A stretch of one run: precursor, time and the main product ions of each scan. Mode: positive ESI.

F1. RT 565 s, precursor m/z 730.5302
ms2 = [(119.084,208),(165.048,188),(212.083,174),(222.159,264),(231.160,160),(250.142,221),(272.205,165),(279.256,154),(293.172,400),(294.130,290),(295.147,161),(312.146,161),(321.208,158),(325.278,160),(358.105,151),(378.276,219),(401.206,201),(424.286,154),(425.351,170),(446.788,172),(471.293,210),(507.665,172),(513.509,154),(555.406,172),(589.510,303),(590.518,366),(727.489,224),(730.522,999)]

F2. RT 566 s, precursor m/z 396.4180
ms2 = [(113.058,74),(118.076,78),(119.080,73),(149.054,62),(154.081,42),(158.005,64),(159.116,80),(184.202,77),(203.141,53),(206.092,176),(207.095,44),(208.104,64),(212.045,66),(245.152,69),(256.268,40),(264.277,69),(284.035,39),(284.289,272),(312.319,143),(313.317,96),(338.337,47),(394.336,49),(394.387,120),(396.417,999)]

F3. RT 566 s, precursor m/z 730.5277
ms2 = [(95.082,194),(167.126,171),(194.137,188),(211.078,301),(213.117,175),(241.082,245),(249.173,165),(250.144,318),(254.104,334),(293.166,274),(294.128,157),(312.138,307),(313.224,165),(314.146,301),(324.146,175),(325.272,253),(378.275,213),(393.186,175),(424.267,190),(425.260,163),(438.145,155),(565.392,226),(589.518,758),(590.530,269),(591.527,297),(727.467,159),(728.480,247),(730.520,999)]

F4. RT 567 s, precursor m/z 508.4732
ms2 = [(95.072,60),(97.107,87),(128.143,82),(148.086,63),(174.020,41),(175.018,46),(188.158,69),(202.124,66),(224.236,999),(225.238,126),(226.250,446),(227.252,164),(252.226,62),(252.264,211),(253.279,164),(254.266,66),(255.228,32),(270.241,454),(271.249,141),(298.275,255),(299.248,32),(341.272,34),(361.200,45),(422.808,48),(455.474,32),(473.479,69),(491.409,32),(506.472,53)]

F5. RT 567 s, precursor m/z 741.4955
ms2 = [(133.064,84),(169.106,102),(194.997,84),(216.137,160),(225.041,87),(244.130,244),(267.067,137),(290.137,270),(306.132,105),(308.146,450),(309.148,103),(326.166,96),(411.160,89),(411.184,91),(460.270,110),(571.378,99),(572.392,110),(573.414,110),(577.146,163),(577.478,96),(603.531,204),(630.385,84),(632.410,119),(682.495,85),(683.526,146),(684.514,374),(685.515,126),(741.499,999)]

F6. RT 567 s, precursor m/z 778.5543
ms2 = [(174.156,100),(191.144,79),(207.096,80),(231.168,85),(246.143,124),(264.860,90),(308.146,208),(309.156,83),(323.181,84),(327.077,245),(346.077,73),(355.070,101),(453.217,117),(467.232,146),(521.342,73),(579.354,76),(579.389,121),(593.374,343),(594.382,211),(603.517,77),(719.511,999),(720.523,278),(721.522,87),(741.491,158),(774.680,73),(775.569,84),(775.624,110),(776.048,84)]

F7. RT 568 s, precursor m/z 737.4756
ms2 = [(132.099,19),(193.157,19),(217.123,19),(230.110,23),(260.246,17),(263.121,22),(270.249,17),(280.143,18),(291.057,19),(308.147,129),(309.156,26),(310.190,17),(324.130,19),(363.250,23),(400.210,17),(467.224,29),(471.272,17),(553.429,17),(575.413,37),(575.510,17),(576.376,20),(577.528,17),(659.448,25),(677.035,17),(681.634,17),(720.523,23),(734.546,18),(737.472,999)]

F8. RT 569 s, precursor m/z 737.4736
ms2 = [(125.866,12),(165.038,13),(167.998,19),(170.079,15),(191.145,13),(206.157,22),(229.179,13),(234.146,25),(245.138,12),(262.142,24),(263.144,13),(280.184,14),(290.133,17),(290.164,12),(306.115,13),(308.147,56),(309.160,18),(344.970,12),(384.200,13),(523.184,14),(575.428,38),(576.422,29),(592.541,16),(593.376,16),(634.387,12),(735.444,32),(735.490,14),(737.475,999)]

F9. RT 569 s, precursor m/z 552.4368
ms2 = [(109.104,119),(111.113,67),(125.020,51),(135.114,93),(167.023,68),(167.991,83),(173.044,70),(224.234,276),(228.183,73),(234.136,59),(252.241,59),(270.198,78),(270.228,87),(274.149,52),(281.244,46),(305.115,147),(307.114,55),(331.265,53),(337.277,44),(363.161,71),(387.192,150),(388.191,71),(413.269,55),(491.331,55),(505.360,46),(532.328,46),(550.630,193),(552.434,999)]

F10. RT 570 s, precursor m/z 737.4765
ms2 = [(117.068,43),(128.066,42),(157.118,46),(173.141,43),(181.100,47),(233.135,38),(234.121,58),(271.175,40),(279.133,103),(288.127,69),(290.137,43),(299.061,44),(303.071,41),(308.150,123),(339.278,41),(346.177,39),(363.192,39),(551.498,42),(569.317,87),(575.425,256),(593.370,47),(628.439,42),(726.466,47),(733.416,38),(734.450,38),(735.431,51),(735.484,61),(737.476,999)]

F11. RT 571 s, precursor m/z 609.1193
ms2 = [(153.979,68),(166.040,56),(188.139,36),(188.155,36),(219.085,62),(229.156,85),(236.069,35),(246.146,40),(264.129,36),(276.148,44),(277.107,151),(278.093,36),(287.240,41),(292.128,121),(295.122,40),(330.205,40),(380.183,51),(386.078,36),(391.298,43),(414.142,80),(415.137,43),(442.133,999),(443.133,324),(443.254,49),(444.130,203),(444.420,47),(552.426,48),(553.447,46)]

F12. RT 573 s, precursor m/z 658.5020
ms2 = [(125.043,18),(225.008,14),(236.053,13),(239.164,12),(260.155,14),(264.126,14),(265.128,13),(269.010,13),(285.015,17),(302.099,19),(304.115,16),(316.060,14),(318.217,12),(320.112,14),(343.224,12),(351.267,16),(433.251,16),(434.251,76),(435.249,30),(544.352,88),(545.364,18),(546.376,356),(546.435,13),(547.380,120),(548.386,46),(549.337,11),(656.486,127),(658.500,999)]

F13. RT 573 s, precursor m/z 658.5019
ms2 = [(217.153,9),(225.085,11),(264.125,8),(276.225,10),(304.109,11),(305.120,14),(319.275,9),(322.124,9),(342.244,9),(343.040,12),(358.312,11),(377.195,9),(378.324,8),(416.244,31),(433.238,14),(434.245,75),(435.258,40),(436.247,9),(544.353,14),(545.364,18),(546.377,305),(547.304,9),(547.381,61),(547.583,11),(548.384,16),(598.563,9),(656.483,57),(658.503,999)]

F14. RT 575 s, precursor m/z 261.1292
ms2 = [(101.040,121),(115.959,49),(182.092,136),(184.098,122),(190.093,64),(191.133,110),(202.874,103),(203.049,56),(208.877,99),(222.124,66),(227.881,97),(245.153,98),(250.971,93),(259.115,60),(261.129,999)]

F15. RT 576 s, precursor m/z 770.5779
ms2 = [(96.044,67),(97.028,21),(124.054,20),(124.091,18),(126.029,20),(126.054,379),(127.040,19),(127.053,21),(138.054,910),(138.084,25),(139.057,54),(144.063,238),(145.069,37),(164.022,19),(168.064,497),(169.069,43),(186.074,457),(187.080,57),(195.002,61),(204.085,999),(205.088,52),(228.083,38),(298.126,22),(319.233,28),(358.222,20),(421.261,28),(666.514,24),(667.526,24)]

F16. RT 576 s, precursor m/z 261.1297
ms2 = [(109.090,77),(121.112,110),(133.073,80),(143.074,68),(162.000,104),(175.109,68),(178.077,52),(200.863,88),(205.109,57),(211.906,53),(218.105,66),(261.130,999)]

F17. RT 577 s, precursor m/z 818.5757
ms2 = [(102.073,18),(138.056,36),(167.056,28),(168.066,28),(186.075,25),(204.087,18),(247.214,17),(278.143,19),(279.888,21),(292.060,19),(305.147,20),(334.126,18),(355.075,20),(359.045,19),(391.313,18),(519.416,18),(536.321,137),(537.319,62),(542.371,17),(564.345,80),(565.351,34),(565.421,19),(615.485,17),(663.506,17),(706.521,43),(706.573,26),(707.530,17),(818.577,999)]

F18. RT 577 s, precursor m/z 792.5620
ms2 = [(126.052,202),(138.052,732),(144.065,229),(167.994,44),(168.065,340),(174.127,31),(186.076,342),(204.084,878),(204.200,34),(205.087,31),(217.102,42),(243.166,37),(341.186,31),(406.182,33),(455.240,49),(490.142,39),(536.327,82),(538.339,103),(539.344,48),(539.378,36),(575.493,43),(627.448,80),(703.130,34),(723.400,35),(737.515,44),(773.512,37),(789.670,34),(792.560,999)]

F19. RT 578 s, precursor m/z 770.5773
ms2 = [(98.060,96),(109.015,102),(120.964,78),(126.052,467),(127.059,113),(138.017,99),(138.052,999),(139.047,83),(144.064,86),(168.062,453),(168.094,119),(169.074,78),(186.073,300),(187.085,86),(195.001,195),(199.959,92),(204.085,938),(205.084,81),(217.102,104),(227.137,79),(249.150,85),(293.087,78),(389.200,81),(426.285,80),(550.477,79),(577.510,78),(675.416,79),(769.015,79)]

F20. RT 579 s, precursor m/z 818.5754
ms2 = [(101.071,59),(138.054,83),(147.062,41),(182.077,40),(211.086,41),(236.074,45),(243.089,74),(247.210,42),(335.797,46),(357.080,54),(359.260,48),(418.294,51),(419.265,67),(436.271,47),(438.284,56),(464.275,42),(533.307,49),(536.317,253),(564.353,62),(565.368,53),(594.396,57),(595.402,56),(663.534,42),(673.549,44),(706.530,177),(707.538,113),(816.537,55),(818.572,999)]

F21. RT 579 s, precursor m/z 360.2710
ms2 = [(107.080,21),(133.970,17),(138.098,26),(149.096,33),(151.029,23),(162.037,47),(176.048,13),(192.060,23),(202.097,30),(299.779,15),(300.792,18),(330.138,29),(344.715,23),(353.827,14),(360.269,999)]

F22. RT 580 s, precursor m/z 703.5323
ms2 = [(124.011,77),(138.072,106),(161.088,103),(163.146,91),(177.087,999),(178.120,95),(193.118,227),(201.985,88),(205.083,82),(217.200,75),(221.228,82),(265.178,423),(337.230,256),(373.275,95),(390.209,69),(409.284,146),(425.330,89),(426.321,78),(438.259,75),(453.217,76),(454.239,75),(497.380,75),(499.375,78),(563.519,137),(579.351,116),(643.510,74),(700.609,126),(703.536,219)]

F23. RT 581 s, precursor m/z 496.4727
ms2 = [(135.117,53),(173.002,94),(201.859,86),(209.187,71),(211.154,68),(212.232,661),(213.235,123),(226.250,999),(227.255,146),(227.952,124),(230.246,74),(233.117,42),(235.806,78),(246.812,137),(258.237,83),(272.252,191),(273.234,82),(274.802,61),(281.120,139),(290.827,113),(291.796,45),(318.761,46),(322.179,85),(408.774,79),(453.318,55),(479.260,64),(493.263,64),(494.542,58)]

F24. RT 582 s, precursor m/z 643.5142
ms2 = [(145.060,30),(145.095,41),(177.087,999),(178.082,52),(179.103,29),(193.116,451),(194.115,57),(230.036,38),(247.096,28),(249.145,32),(263.158,31),(265.172,37),(313.301,35),(325.112,39),(337.234,524),(338.233,70),(344.995,28),(351.247,29),(353.273,35),(360.140,26),(373.290,78),(409.286,88),(470.942,34),(497.382,173),(498.394,86),(563.383,31),(580.378,33),(620.276,42)]

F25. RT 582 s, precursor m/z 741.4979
ms2 = [(179.031,50),(182.077,51),(203.080,65),(223.081,46),(249.072,74),(267.085,56),(281.128,50),(283.039,70),(293.053,46),(299.057,51),(309.131,181),(317.093,67),(342.218,48),(348.116,50),(360.153,54),(396.238,55),(437.084,51),(475.162,56),(511.270,46),(533.315,61),(573.181,60),(575.430,72),(677.301,55),(701.438,149),(703.426,122),(739.487,979),(739.679,50),(741.503,999)]

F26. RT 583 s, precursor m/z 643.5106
ms2 = [(111.079,28),(115.082,23),(134.053,22),(166.109,40),(177.031,21),(177.086,999),(178.062,22),(178.087,79),(179.107,80),(191.104,25),(191.177,25),(193.118,595),(194.101,23),(194.122,81),(195.066,20),(209.156,39),(226.250,20),(235.166,35),(265.176,43),(337.232,362),(338.240,52),(353.266,22),(354.267,38),(382.276,30),(477.336,27),(497.378,128),(498.381,63),(499.388,21)]

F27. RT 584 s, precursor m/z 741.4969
ms2 = [(135.118,41),(148.120,31),(155.010,34),(164.011,31),(169.988,32),(182.087,33),(184.933,46),(185.093,36),(185.127,39),(221.092,35),(236.024,41),(246.235,35),(259.110,34),(286.015,41),(306.087,34),(308.302,64),(335.230,31),(354.222,36),(567.325,35),(577.455,35),(603.544,36),(623.378,60),(701.433,97),(702.445,72),(703.428,34),(738.472,40),(739.495,216),(741.502,999)]

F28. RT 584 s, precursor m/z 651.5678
ms2 = [(114.055,119),(115.084,999),(137.123,101),(181.040,142),(233.217,107),(237.219,231),(237.248,96),(238.209,107),(284.067,110),(284.817,104),(327.072,155),(328.089,125),(351.300,507),(352.263,113),(352.281,141),(353.282,114),(354.296,104),(362.334,104),(368.304,136),(369.304,417),(370.292,199),(397.344,125),(403.182,95),(435.964,107),(538.366,99),(590.094,105),(593.369,108),(612.447,143)]

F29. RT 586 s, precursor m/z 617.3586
ms2 = [(157.119,74),(163.110,71),(205.119,78),(219.175,999),(220.177,203),(233.170,68),(233.190,75),(260.168,70),(269.004,68),(291.229,78),(323.241,61),(333.112,258),(334.115,93),(335.087,97),(335.115,83),(337.106,150),(351.120,366),(355.068,62),(393.981,75),(433.171,76),(476.246,61),(478.224,86),(493.185,97),(494.197,59),(536.201,69),(540.012,102),(615.454,81),(615.556,74)]

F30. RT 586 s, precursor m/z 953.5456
ms2 = [(149.060,110),(163.108,223),(163.210,70),(205.119,299),(323.176,65),(370.174,61),(415.157,155),(415.183,99),(416.169,154),(471.234,108),(527.332,61),(563.224,999),(564.237,178),(565.225,160),(569.313,109),(619.223,69),(619.288,697),(620.288,218),(621.279,111),(675.347,366),(676.369,250),(711.277,272),(712.280,148),(729.299,115),(731.408,360),(732.416,243),(823.395,61),(880.451,65)]

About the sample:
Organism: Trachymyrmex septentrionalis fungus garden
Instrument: maXis
Method: C18 UHPLC, maXis Q-TOF ESI
Material: fungus garden
Extract: DCM:MeOH 2:1
Data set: 20180213 NSF FGA metadata MassIVE
